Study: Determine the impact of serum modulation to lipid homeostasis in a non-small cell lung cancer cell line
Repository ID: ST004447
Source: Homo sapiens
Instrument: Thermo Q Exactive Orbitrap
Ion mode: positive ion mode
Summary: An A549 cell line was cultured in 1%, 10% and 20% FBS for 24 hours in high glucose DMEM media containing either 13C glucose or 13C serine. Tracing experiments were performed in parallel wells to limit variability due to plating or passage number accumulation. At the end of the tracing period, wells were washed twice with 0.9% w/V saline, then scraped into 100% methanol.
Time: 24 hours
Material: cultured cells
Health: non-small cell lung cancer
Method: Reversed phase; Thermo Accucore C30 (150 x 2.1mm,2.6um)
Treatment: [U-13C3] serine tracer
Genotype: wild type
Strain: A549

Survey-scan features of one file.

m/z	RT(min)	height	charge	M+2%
419.315	18.04	1.7e5	-	-
775.051	18.04	1.7e5	-	-
336.201	18.04	1.6e5	-	-
544.456	18.04	1.5e5	-	-
428.409	18.04	1.4e5	-	-
838.538	18.04	1.2e5	-	-
484.347	18.04	1.1e5	-	-
378.211	18.04	1.0e5	-	-
790.742	18.05	6.5e5	1	25
698.511	18.05	5.7e5	1	-
379.237	18.05	5.1e5	1	-
656.524	18.05	4.6e5	1	41
404.388	18.05	3.8e5	1	-
343.295	18.05	1.5e5	-	-
851.250	18.05	1.4e5	-	-
796.701	18.05	1.2e5	-	-
367.268	18.05	1.1e5	-	-
203.579	18.05	8.8e4	-	-
607.507	18.06	4.1e5	1	-
285.184	18.06	1.9e5	-	-
769.052	18.06	1.9e5	-	-
841.569	18.06	1.6e5	-	-
972.249	18.06	1.5e5	-	-
798.531	18.06	1.5e5	-	-
373.097	18.06	1.2e5	-	-
394.196	18.06	1.1e5	-	-
757.592	18.06	1.0e5	-	-
232.390	18.06	1.0e5	-	-
778.537	18.07	3.8e5	1	-
792.489	18.07	3.2e5	-	-
859.329	18.07	1.6e5	-	-
350.326	18.07	1.3e5	-	-
790.074	18.07	1.1e5	-	-
776.519	18.08	1.5e5	-	-
429.372	18.08	1.2e5	-	-
757.546	18.09	2.1e5	-	-
836.537	18.09	1.9e5	-	-
826.508	18.09	1.6e5	-	-
814.534	18.09	1.6e5	-	-
1322.752	18.09	1.5e5	-	-
248.058	18.09	1.4e5	-	-
408.222	18.09	1.0e5	-	-
616.463	18.10	7.2e5	-	-
738.540	18.10	6.6e5	-	-
1339.780	18.10	5.9e5	1	38
338.180	18.10	2.0e5	-	-
322.077	18.10	1.9e5	-	-
633.524	18.10	1.6e5	-	-
840.584	18.10	1.5e5	-	-
249.133	18.10	1.4e5	-	-
924.268	18.10	1.3e5	-	-
865.528	18.10	1.1e5	-	-
333.299	18.10	1.0e5	-	-
686.180	18.10	9.2e4	-	-
463.130	18.11	2.0e5	-	-
777.233	18.11	1.9e5	-	-
411.382	18.11	1.7e5	-	-
613.519	18.11	1.5e5	-	-
744.580	18.12	5.3e5	-	-
670.186	18.12	4.0e5	1	37
799.592	18.12	3.3e5	-	-
707.491	18.12	2.0e5	-	-
525.273	18.12	2.0e5	-	-
853.528	18.12	1.8e5	-	-
596.327	18.12	1.4e5	-	-
1344.734	18.12	1.3e5	-	-
873.622	18.12	2.9e5	1	-
911.282	18.12	2.7e5	1	-
495.241	18.12	1.9e5	-	-
864.523	18.12	1.9e5	-	-
825.609	18.12	1.8e5	-	-
1394.998	18.12	1.8e5	-	-
892.542	18.12	1.5e5	-	-
470.259	18.12	1.5e5	-	-
736.543	18.13	6.6e5	1	-
646.581	18.13	4.7e5	1	-
251.046	18.13	2.1e5	-	-
630.332	18.13	2.0e5	-	-
804.528	18.13	1.9e5	-	-
1326.904	18.13	1.9e5	-	-
1379.003	18.13	1.8e5	1	-
906.671	18.13	1.5e5	-	-
678.506	18.13	1.5e5	-	-
1355.002	18.13	1.2e5	-	-
477.477	18.13	1.1e5	-	-
894.255	18.13	1.1e5	-	-
1000.786	18.14	4.1e5	1	-
726.462	18.14	3.6e5	1	-
650.643	18.14	2.4e5	-	-
383.140	18.14	2.4e5	-	-
667.449	18.14	2.1e5	-	-
722.527	18.14	1.7e5	-	-
633.616	18.14	1.4e5	-	-
387.135	18.14	1.3e5	-	-
889.578	18.14	1.2e5	-	-
982.615	18.15	7.3e5	1	26
721.506	18.15	6.0e5	-	-
739.543	18.15	3.4e5	-	-
1347.879	18.15	3.4e5	1	-
844.581	18.15	2.6e5	1	-
731.492	18.15	2.6e5	-	-
807.637	18.15	2.2e5	-	-
778.588	18.15	2.1e5	-	-
834.238	18.15	1.7e5	-	-
512.415	18.15	1.5e5	-	-
924.269	18.15	1.5e5	-	-
233.036	18.15	1.4e5	-	-
911.561	18.15	1.3e5	-	-
795.598	18.16	6.0e5	-	-
714.541	18.16	5.5e5	1	-
849.617	18.16	3.7e5	-	-
439.202	18.16	2.8e5	-	-
629.550	18.16	2.6e5	-	-
736.607	18.16	2.5e5	1	-
648.496	18.16	2.2e5	1	-
711.520	18.16	2.1e5	-	-
694.495	18.16	1.8e5	-	-
726.502	18.16	1.8e5	-	-
712.337	18.16	1.7e5	-	-
630.191	18.16	1.6e5	-	-
930.606	18.16	1.5e5	-	-
645.272	18.16	1.1e5	-	-
819.570	18.17	6.3e5	-	-
790.589	18.17	2.1e5	-	-
743.606	18.17	1.2e5	-	-
812.506	18.18	2.4e5	-	-
628.537	18.18	1.5e5	-	-
341.099	18.18	1.4e5	-	-
651.648	18.18	1.1e5	-	-
600.467	18.18	1.1e5	-	-
568.534	18.19	2.8e5	1	-
563.503	18.19	2.7e5	-	-
695.566	18.19	2.6e5	-	-
811.506	18.19	1.6e5	-	-
468.389	18.19	1.4e5	-	-
892.541	18.19	1.2e5	-	-
651.534	18.19	1.1e5	-	-
713.529	18.19	1.0e5	-	-
580.602	18.20	5.1e5	1	-
530.477	18.20	2.0e5	-	-
590.521	18.20	1.6e5	-	-
777.561	18.20	1.5e5	-	-
850.619	18.20	1.4e5	-	-
561.559	18.20	1.2e5	-	-
350.326	18.20	1.2e5	-	-
752.519	18.21	3.3e5	1	-
521.503	18.21	2.7e5	-	-
563.576	18.21	2.7e5	-	-
254.160	18.21	1.1e5	-	-
593.586	18.21	9.5e4	-	-
696.492	18.22	2.5e5	-	-
998.286	18.22	1.2e5	-	-
411.382	18.22	1.0e5	-	-
338.144	18.22	1.0e5	-	-
509.474	18.22	9.2e4	-	-
589.518	18.23	4.0e5	-	-
610.612	18.23	3.5e5	1	-
1157.010	18.23	2.1e5	-	-
612.162	18.23	1.5e5	-	-
1074.304	18.23	1.1e5	-	-
275.257	18.23	9.8e4	-	-
891.299	18.24	5.2e5	1	-
776.557	18.24	2.8e5	-	-
533.492	18.24	1.9e5	-	-
326.128	18.24	1.1e5	-	-
780.632	18.25	3.0e5	-	-
225.042	18.25	2.9e5	-	-
756.588	18.25	2.4e5	-	-
848.554	18.25	2.3e5	-	-
682.539	18.25	1.4e5	-	-
672.539	18.25	1.4e5	-	-
906.258	18.25	1.1e5	-	-
333.299	18.25	1.1e5	-	-
322.174	18.25	1.1e5	-	-
556.296	18.25	1.0e5	-	-
1398.031	18.26	2.2e5	1	-
776.519	18.26	1.9e5	1	92
874.273	18.26	1.9e5	-	-
342.107	18.26	1.1e5	-	-
1100.273	18.26	1.1e5	-	-
762.483	18.27	4.9e5	1	-
556.493	18.27	2.7e5	1	-
389.111	18.27	2.5e5	-	-
962.625	18.27	2.3e5	-	-
1386.972	18.27	2.0e5	1	-
1158.014	18.27	1.8e5	-	-
438.297	18.27	1.5e5	-	-
1036.260	18.27	1.3e5	-	-
999.288	18.27	1.2e5	-	-
249.133	18.27	1.2e5	-	-
253.275	18.27	1.1e5	-	-
484.281	18.28	7.4e5	1	-
364.260	18.28	7.1e5	1	-
848.613	18.28	6.7e5	-	-
613.517	18.28	3.2e5	1	-
762.410	18.28	2.7e5	1	-
778.573	18.28	2.5e5	1	-
266.283	18.28	2.1e5	-	-
781.636	18.28	1.7e5	-	-
757.593	18.28	1.6e5	-	-
